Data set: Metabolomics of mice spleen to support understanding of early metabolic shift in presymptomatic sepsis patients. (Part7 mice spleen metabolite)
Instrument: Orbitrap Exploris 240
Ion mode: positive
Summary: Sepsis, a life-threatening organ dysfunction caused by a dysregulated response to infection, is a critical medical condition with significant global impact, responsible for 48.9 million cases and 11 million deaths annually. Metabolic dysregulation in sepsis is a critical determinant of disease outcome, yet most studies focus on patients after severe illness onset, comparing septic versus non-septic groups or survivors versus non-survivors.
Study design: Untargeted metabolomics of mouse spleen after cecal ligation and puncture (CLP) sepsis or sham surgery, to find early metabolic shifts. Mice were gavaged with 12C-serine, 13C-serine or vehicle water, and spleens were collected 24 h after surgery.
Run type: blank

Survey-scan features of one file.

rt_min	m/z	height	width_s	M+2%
10.91	609.380	1.0e5	51	-
10.91	580.416	9.8e4	11	-
10.91	521.829	9.1e4	39	-
10.91	244.227	8.6e4	14	-
10.91	291.232	8.5e4	5	-
10.91	144.102	8.4e4	4	-
10.91	125.032	8.1e4	34	-
10.91	481.817	7.2e4	8	-
10.91	601.375	6.9e4	7	-
10.91	184.133	6.6e4	9	-
10.92	143.070	7.5e4	20	-
10.92	185.154	6.1e4	10	-
10.92	207.174	6.0e4	5	-
10.93	661.312	2.6e5	104	-
10.93	558.403	9.8e4	13	-
10.93	631.393	8.0e4	8	-
10.93	174.962	7.7e4	14	-
10.93	163.075	7.6e4	34	-
10.93	215.164	5.7e4	7	-
10.94	620.404	2.2e5	6	-
10.94	820.599	1.1e5	5	-
10.94	197.154	9.2e4	97	-
10.94	183.174	8.2e4	12	-
10.94	207.159	6.9e4	7	-
10.94	84.044	6.9e4	10	-
10.94	343.296	6.4e4	9	-
10.96	532.710	7.0e4	11	-
10.96	591.496	6.0e4	10	-
10.96	215.126	5.9e4	6	-
10.97	469.295	1.0e5	22	-
10.97	135.102	8.4e4	16	-
10.97	440.267	7.3e4	5	-
10.97	522.753	6.7e4	5	-
10.98	776.573	1.7e5	5	-
10.98	468.290	1.2e5	5	-
10.98	421.340	9.9e4	3	-
10.98	585.441	9.8e4	4	-
10.98	143.107	7.0e4	4	-
10.98	70.073	6.2e4	10	-
10.99	536.390	1.3e5	11	-
